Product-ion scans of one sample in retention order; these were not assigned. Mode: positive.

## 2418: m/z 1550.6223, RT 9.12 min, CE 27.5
mass/charge = 146.982, 184.074, 575.508, 597.485, 598.492, 621.488, 721.478, 722.489, 780.553, 804.560
I = 57, 100, 23, 84, 17, 43, 43, 14, 45, 16

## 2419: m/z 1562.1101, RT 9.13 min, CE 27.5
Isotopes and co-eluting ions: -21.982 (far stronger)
mass/charge = 146.982, 184.074, 575.507, 597.489, 621.489, 721.481, 745.484, 780.558, 804.557, 1525.017
I = 45, 45, 19, 61, 100, 26, 24, 33, 26, 13

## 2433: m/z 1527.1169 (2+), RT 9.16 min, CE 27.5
mass/charge = 478.331, 502.331, 503.335, 575.506, 597.488, 598.491, 721.480, 758.572, 780.551, 781.554
I = 34, 82, 26, 32, 70, 29, 57, 40, 100, 47

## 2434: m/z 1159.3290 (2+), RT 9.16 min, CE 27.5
mass/charge = 198.089, 465.239, 575.505, 576.509, 597.487, 598.491, 721.480, 722.483, 780.553, 781.557
I = 3, 5, 26, 6, 100, 26, 65, 18, 74, 26

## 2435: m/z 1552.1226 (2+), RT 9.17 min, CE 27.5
mass/charge = 575.505, 597.487, 598.490, 623.503, 721.480, 722.484, 747.495, 780.554, 781.558, 806.570
I = 21, 96, 46, 31, 71, 33, 21, 100, 49, 27

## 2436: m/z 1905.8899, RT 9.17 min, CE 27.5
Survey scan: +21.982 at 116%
mass/charge = 146.982, 184.074, 198.089, 502.333, 575.507, 597.487, 721.483, 758.578, 780.556, 781.560
I = 14, 100, 8, 7, 12, 47, 25, 9, 38, 11

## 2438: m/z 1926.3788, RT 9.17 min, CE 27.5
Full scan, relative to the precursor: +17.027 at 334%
mass/charge = 184.074, 198.089, 478.332, 502.332, 575.510, 597.489, 721.479, 737.451, 780.553, 1167.858
I = 100, 46, 38, 53, 25, 38, 44, 29, 31, 24

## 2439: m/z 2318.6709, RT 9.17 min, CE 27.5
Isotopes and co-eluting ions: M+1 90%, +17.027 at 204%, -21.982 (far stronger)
mass/charge = 184.073, 198.089, 478.332, 502.331, 597.488, 721.486, 780.560, 781.569, 796.530, 968.741
I = 100, 31, 47, 58, 42, 51, 80, 33, 48, 33

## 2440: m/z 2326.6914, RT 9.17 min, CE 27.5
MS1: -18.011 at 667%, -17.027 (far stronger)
mass/charge = 184.074, 198.089, 575.509, 597.484, 598.486, 721.481, 722.487, 780.560, 781.563, 782.560
I = 100, 13, 7, 26, 27, 14, 10, 21, 18, 13

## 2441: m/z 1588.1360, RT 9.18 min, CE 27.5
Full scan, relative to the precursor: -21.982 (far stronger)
mass/charge = 146.982, 184.074, 198.090, 575.510, 597.489, 647.504, 721.480, 766.625, 771.496, 780.554
I = 37, 100, 12, 13, 41, 52, 27, 12, 15, 22

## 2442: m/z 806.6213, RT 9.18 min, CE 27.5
mass/charge = 86.097, 146.982, 184.074, 601.521, 623.503, 747.499
I = 18, 42, 100, 7, 21, 4

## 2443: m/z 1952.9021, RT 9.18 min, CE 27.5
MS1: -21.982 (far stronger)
mass/charge = 146.982, 184.074, 198.090, 575.510, 597.489, 598.490, 721.477, 722.491, 780.545, 781.557
I = 55, 39, 28, 43, 100, 38, 50, 38, 68, 42

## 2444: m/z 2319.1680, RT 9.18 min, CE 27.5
mass/charge = 184.074, 198.090, 478.332, 502.334, 575.506, 597.488, 622.547, 780.562, 796.511, 1794.708
I = 77, 29, 57, 57, 58, 100, 32, 67, 30, 30

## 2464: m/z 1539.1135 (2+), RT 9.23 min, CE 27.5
mass/charge = 465.240, 575.505, 576.508, 597.487, 598.490, 721.480, 722.483, 780.554, 781.557, 1539.133
I = 4, 21, 10, 96, 46, 72, 39, 100, 60, 4

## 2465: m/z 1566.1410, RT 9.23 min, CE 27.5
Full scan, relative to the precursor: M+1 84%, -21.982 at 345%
mass/charge = 125.000, 146.982, 184.074, 198.090, 597.487, 598.491, 623.503, 624.506, 722.483, 807.574
I = 3, 10, 100, 3, 5, 5, 5, 5, 3, 2

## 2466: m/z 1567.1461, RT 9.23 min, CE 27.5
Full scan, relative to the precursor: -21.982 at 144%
mass/charge = 125.000, 146.982, 184.074, 185.077, 198.090
I = 3, 3, 100, 5, 2

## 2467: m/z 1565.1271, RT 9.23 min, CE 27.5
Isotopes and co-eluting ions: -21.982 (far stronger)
mass/charge = 146.982, 184.074, 597.487, 598.491, 623.503, 624.507, 721.481, 747.496, 780.554, 806.570
I = 100, 55, 77, 36, 69, 39, 39, 34, 34, 32

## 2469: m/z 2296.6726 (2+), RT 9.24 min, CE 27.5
mass/charge = 575.506, 597.487, 598.490, 721.480, 722.485, 772.589, 780.554, 781.557, 1538.116, 1539.136
I = 10, 52, 11, 53, 12, 4, 100, 24, 8, 5

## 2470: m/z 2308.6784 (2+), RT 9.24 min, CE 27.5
mass/charge = 575.504, 597.487, 598.491, 623.502, 721.480, 722.483, 747.496, 780.554, 781.557, 806.570
I = 10, 54, 12, 12, 54, 16, 10, 100, 29, 19

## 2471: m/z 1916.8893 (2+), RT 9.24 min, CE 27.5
mass/charge = 465.240, 575.504, 597.487, 598.490, 721.480, 722.483, 772.583, 780.554, 781.557, 1538.114
I = 3, 14, 65, 10, 55, 10, 3, 100, 17, 8

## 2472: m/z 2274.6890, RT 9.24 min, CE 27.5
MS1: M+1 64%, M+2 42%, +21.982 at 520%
mass/charge = 184.074, 198.090, 758.570, 759.574, 1080.671
I = 100, 3, 14, 4, 2

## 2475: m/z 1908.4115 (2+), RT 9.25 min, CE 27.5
mass/charge = 597.487, 598.497, 721.481, 722.480, 758.573, 759.575, 780.554, 781.562, 784.590, 1516.139
I = 40, 25, 39, 15, 100, 29, 72, 43, 18, 15

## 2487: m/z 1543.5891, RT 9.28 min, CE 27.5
mass/charge = 125.000, 184.074, 185.077
I = 3, 100, 7

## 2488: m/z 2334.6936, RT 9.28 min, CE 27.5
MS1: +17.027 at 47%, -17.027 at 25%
mass/charge = 184.074, 198.089, 575.509, 597.487, 598.493, 623.504, 721.480, 747.501, 780.555, 806.573
I = 48, 23, 26, 100, 21, 55, 69, 34, 83, 42

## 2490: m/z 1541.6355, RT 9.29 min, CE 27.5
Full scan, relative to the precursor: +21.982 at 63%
mass/charge = 125.000, 146.982, 184.074
I = 2, 2, 100

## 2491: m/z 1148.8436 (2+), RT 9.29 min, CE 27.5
mass/charge = 184.074, 212.850, 239.716, 283.512, 398.068, 489.429, 496.391, 597.486, 680.422, 694.654
I = 100, 18, 19, 20, 23, 27, 24, 30, 27, 27

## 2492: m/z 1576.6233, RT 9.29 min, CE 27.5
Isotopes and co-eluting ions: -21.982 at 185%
mass/charge = 146.982, 184.074, 597.486, 601.522, 623.503, 647.505, 721.481, 747.499, 780.552, 806.569
I = 87, 100, 72, 25, 78, 25, 42, 41, 49, 38

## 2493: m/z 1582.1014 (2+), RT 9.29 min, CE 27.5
mass/charge = 502.330, 597.483, 598.489, 623.503, 624.508, 721.481, 747.504, 780.555, 806.576, 3089.913
I = 70, 59, 72, 92, 73, 100, 54, 94, 63, 47

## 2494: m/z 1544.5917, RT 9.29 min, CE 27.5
mass/charge = 125.000, 184.074, 185.077, 186.078
I = 3, 100, 12, 2

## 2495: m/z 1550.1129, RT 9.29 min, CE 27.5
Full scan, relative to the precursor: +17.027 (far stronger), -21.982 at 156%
mass/charge = 146.982, 184.074, 185.078, 492.608, 575.503, 597.484, 623.512, 721.484, 780.562, 934.671
I = 9, 100, 4, 3, 3, 11, 4, 6, 6, 3

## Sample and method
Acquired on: Thermo Q Exactive Orbitrap
Run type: pooled QC
Run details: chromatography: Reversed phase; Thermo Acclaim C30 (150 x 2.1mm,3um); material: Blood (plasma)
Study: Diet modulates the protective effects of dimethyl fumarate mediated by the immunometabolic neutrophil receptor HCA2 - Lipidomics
